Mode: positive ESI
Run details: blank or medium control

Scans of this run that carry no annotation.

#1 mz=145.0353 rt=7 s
56.9653 4
62.9294 3
84.9598 100
85.0285 1
85.9632 2
86.9556 1
97.0076 5
99.0440 2
102.9703 29
103.9557 2
118.9673 2
120.9809 18
121.9662 17
122.0193 58
135.0079 1
138.9914 2

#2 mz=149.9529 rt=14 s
71.9296 2
82.9471 4
84.9599 2
87.0441 2
89.9400 4
90.9032 2
97.0078 4
98.9420 2
99.0033 19
100.0244 7
105.0034 4
105.0336 7
105.0701 1
105.9630 100
107.9505 7
113.9637 2
116.9663 1
118.0348 2
119.0177 2
122.0193 65
123.9736 2
125.9611 11
128.0191 16
130.9665 9
132.0036 12
137.0285 2
146.0297 3

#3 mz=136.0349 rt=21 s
53.9396 1
56.9652 1
67.0548 1
81.0701 2
84.9598 6
91.0543 14
97.0078 12
99.0032 14
104.0076 1
107.0861 1
109.0648 3
111.0233 1
113.0190 38
117.9594 1
119.0491 1
122.0193 100
123.0224 1
126.9555 2
136.0349 31

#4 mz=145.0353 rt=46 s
56.9653 4
62.9295 2
84.9598 100
85.9633 3
97.0077 6
99.0442 2
102.9703 30
103.9555 1
104.0086 1
120.9809 17
121.9663 16
122.0193 72
123.0230 1
125.9863 1
138.9914 2
145.0355 1

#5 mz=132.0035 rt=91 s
56.9652 4
71.9296 6
72.0811 4
72.9374 100
73.9379 1
79.0181 4
84.9596 5
86.0601 1
86.0965 38
87.0041 5
87.0440 3
88.0043 7
88.0232 14
89.0020 4
89.9399 4
90.9033 4
90.9477 52
97.0083 12
97.0283 4
98.0072 4
99.0033 38
102.9704 1
107.9507 8
108.9584 15
113.9637 64
115.9641 1
122.0192 78
125.9610 13

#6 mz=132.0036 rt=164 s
56.9653 9
60.0450 5
71.9296 4
72.0812 5
72.9374 45
77.0132 2
79.0181 11
84.9599 2
86.0602 2
86.0966 40
87.0042 10
88.0043 22
88.0232 40
89.0018 10
89.9399 2
90.9477 22
97.0089 22
97.0285 20
98.0073 10
99.0033 50
104.0085 2
107.9506 4
108.9581 6
113.9638 32
115.9641 5
117.9598 2
122.0193 100
125.9611 9

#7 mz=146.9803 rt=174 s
56.9654 1
64.9277 16
83.0131 1
84.9599 14
86.9557 1
88.9528 13
97.0076 7
102.9702 4
105.9539 8
106.9632 3
120.0235 1
120.9811 3
121.9666 1
122.0193 11
122.9698 1
123.0225 4
123.9645 100
124.0150 61
142.0252 12
143.9971 1
146.9808 2

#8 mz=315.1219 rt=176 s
80.9481 3
101.0987 2
105.0336 21
149.0598 100
150.0638 2
204.9326 4
232.9282 14
250.9391 13
268.0973 3

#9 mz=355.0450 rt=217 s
59.0010 1
97.9202 2
170.1250 2
308.9006 12
309.8998 3
311.0793 2
355.0450 100

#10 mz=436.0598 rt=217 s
72.9041 1
165.9618 1
349.0283 5
367.0389 61
367.0851 2
368.0438 2
370.0259 3
385.0490 100
386.0504 9
395.0334 11
408.0607 2
413.0424 5

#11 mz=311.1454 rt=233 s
65.8908 6
92.0499 13
105.0700 8
108.0443 50
123.0415 50
145.0459 10
156.0114 81
156.0765 100
181.0836 36
218.0222 10
237.1110 15
245.1029 18
288.9265 68
311.1456 40

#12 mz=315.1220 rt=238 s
66.8944 1
84.9601 3
88.8617 2
102.9836 2
105.0336 21
149.0599 100
150.0632 5
162.1496 2
232.9279 19
250.9384 12

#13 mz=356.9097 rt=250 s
90.9767 100
136.0078 5
158.9650 6
186.0895 6
220.9352 53
242.0994 6
288.9208 12
333.9160 7
347.3556 6

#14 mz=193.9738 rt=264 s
58.0656 32
107.0491 4
135.0441 100
170.9734 2

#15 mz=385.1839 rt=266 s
50.9996 6
59.9101 7
72.9223 7
96.8559 7
123.0416 49
137.0576 12
167.0339 8
181.0848 11
204.9336 11
232.9280 100
250.9387 55
255.1209 11
385.1823 12

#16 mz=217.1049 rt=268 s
50.9513 3
55.8957 3
80.9479 15
83.0855 3
90.9769 3
157.0261 16
176.9716 14
217.1048 100

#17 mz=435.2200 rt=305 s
57.0339 1
69.0338 10
81.0336 1
83.0492 2
85.0285 2
93.0699 5
105.0700 100
106.0733 22
107.0765 2
111.0441 3
119.0492 2
121.0648 37
122.0682 8
129.0546 5
130.0581 1
147.0653 7
148.0688 1
267.1230 3
387.1811 2
388.1830 1

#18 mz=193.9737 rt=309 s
58.0656 29
107.0493 4
135.0441 100
170.9582 1
170.9734 1

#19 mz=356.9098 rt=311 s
90.9767 100
95.1036 3
99.0954 3
220.9349 74
238.8875 3
288.9217 25
299.8889 4

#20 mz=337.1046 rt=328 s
80.9480 8
117.8572 3
232.9283 13
250.9394 4
296.2566 4
337.1042 100

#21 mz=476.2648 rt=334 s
54.0029 2
60.0560 2
62.0604 19
64.9779 3
80.9481 4
84.1197 2
90.9764 3
91.0731 2
119.0856 100
135.0806 15

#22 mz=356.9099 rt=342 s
53.0126 2
79.8900 2
80.9480 2
90.9767 100
220.9351 55
271.0702 2
278.8382 2
288.9210 17

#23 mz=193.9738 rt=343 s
58.0656 32
107.0492 5
111.9683 1
135.0441 100
149.0598 1
170.9575 1

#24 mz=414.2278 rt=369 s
61.9965 2
80.9482 18
82.0052 3
90.9765 25
105.0699 100
119.0489 4
121.0649 7
217.1392 3
220.9349 6
249.1127 6
278.8921 6

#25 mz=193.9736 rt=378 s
58.0656 27
107.0491 5
111.9682 1
135.0440 100
149.0595 2

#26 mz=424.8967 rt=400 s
80.9479 4
90.9766 100
98.1097 3
103.0474 3
120.9511 2
198.9083 3
220.9347 57
288.9214 35

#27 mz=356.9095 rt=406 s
63.9192 1
80.0892 2
89.9037 2
90.9766 100
110.9925 2
158.9645 2
220.9348 55
288.9223 21

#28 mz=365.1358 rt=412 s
57.0705 5
64.9776 7
65.9566 6
80.9481 7
90.9768 24
244.2040 7
365.1354 100

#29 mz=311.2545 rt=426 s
81.0701 7
90.9766 30
107.9668 17
213.9518 8
247.9057 7
288.9279 10
311.2549 100

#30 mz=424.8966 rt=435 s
51.9561 2
64.9780 2
90.9767 100
220.9349 62
288.9219 32
414.7966 2

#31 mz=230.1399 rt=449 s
80.9614 4
121.9739 4
148.0873 16
165.9630 7
189.1135 7
199.1846 4
230.1401 100

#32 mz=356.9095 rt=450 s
90.9767 100
102.1259 1
113.0362 2
158.9641 3
220.9348 54
288.9209 22
310.8976 2

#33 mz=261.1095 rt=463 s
58.0655 3
90.9766 100
146.8822 2
220.9342 5
221.0210 3

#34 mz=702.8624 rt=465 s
90.9766 61
158.9642 54
184.0736 8
226.9518 100
233.7820 4
253.2396 5
362.9282 10
394.9515 5

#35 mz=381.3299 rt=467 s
51.0369 2
61.9173 3
129.0479 15
129.9886 3
145.0430 20
176.8916 3
182.9615 2
363.3188 4
365.2935 3
381.3300 100

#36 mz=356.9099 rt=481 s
61.9241 2
64.9778 2
80.9485 3
90.9767 100
133.0848 2
158.9639 4
220.9347 56
273.9781 3
288.9214 18
309.8995 5

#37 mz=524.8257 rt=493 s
148.0506 5
184.8889 100
185.8903 7
249.0907 5
252.8767 73
258.9663 4
303.0263 4
320.8629 49
388.8543 6
476.3532 5

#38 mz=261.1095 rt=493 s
80.9481 5
83.9631 5
90.9766 100
149.0229 7
261.1057 56

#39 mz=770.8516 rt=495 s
61.9023 3
90.9767 42
104.0142 4
158.9644 69
184.0733 17
226.9519 100
274.8693 3
294.9393 4
301.9058 4
362.9272 14
471.3553 3
471.7709 3
525.3801 3

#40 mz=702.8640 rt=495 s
90.9766 52
158.9641 61
171.8006 2
184.0735 10
226.9518 100
362.9259 12
448.9309 3

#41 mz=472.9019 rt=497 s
64.9777 100
73.0816 4
90.9766 16
148.8360 4
184.8890 10
200.9522 98
286.1711 5

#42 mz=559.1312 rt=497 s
58.0752 5
70.0537 6
82.9452 10
88.9043 6
90.9766 12
158.9651 19
218.9201 25
226.9519 13
247.9871 6
540.4534 8
552.7163 7
559.1301 100

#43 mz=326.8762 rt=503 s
80.9482 4
90.9766 100
158.9641 14
184.8896 4
191.8077 3
209.2491 3
223.9838 3
229.1487 3
233.9010 3
261.8944 4
261.9196 3
280.9052 4
285.2984 13
303.9208 5

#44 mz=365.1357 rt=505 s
57.0706 5
65.8872 5
78.0144 4
80.9481 26
90.9768 41
93.0577 6
129.9875 12
158.9651 8
184.8888 37
223.8112 5
282.7872 6
365.1369 100

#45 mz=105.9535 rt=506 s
59.0690 6
64.0161 100
64.9277 79
64.9550 8

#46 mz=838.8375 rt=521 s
59.0495 3
90.9767 37
158.9644 41
184.0733 5
226.9515 100
252.2146 4
294.9384 3
362.9272 20
430.9127 15

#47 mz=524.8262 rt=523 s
71.0911 1
90.9768 3
95.9750 2
184.8890 100
185.8895 3
190.0607 2
252.8761 72
253.8767 2
320.8629 39
328.1620 2
388.8517 8

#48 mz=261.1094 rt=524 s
58.0657 36
80.9480 39
90.9768 39
137.0705 9
155.0581 9
184.8879 9
239.7592 10
261.1058 100

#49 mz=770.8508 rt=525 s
64.9782 2
65.0105 2
67.9382 2
90.9767 48
139.1548 2
158.9641 53
184.0739 3
226.9516 100
294.9384 3
362.9236 19
430.9136 3
503.0474 2
672.9063 3

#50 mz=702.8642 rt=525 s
90.9767 42
126.0592 1
133.0859 1
158.9642 45
193.8262 1
226.9517 100
274.1911 1
294.9382 6
362.9261 12

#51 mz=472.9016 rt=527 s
51.9071 2
64.9777 100
66.0063 3
69.0702 3
70.9946 3
80.9483 4
90.9766 16
132.9869 3
184.8892 20
200.8625 6
200.9523 93
224.8820 4
226.2256 4
252.8769 3
268.8497 5
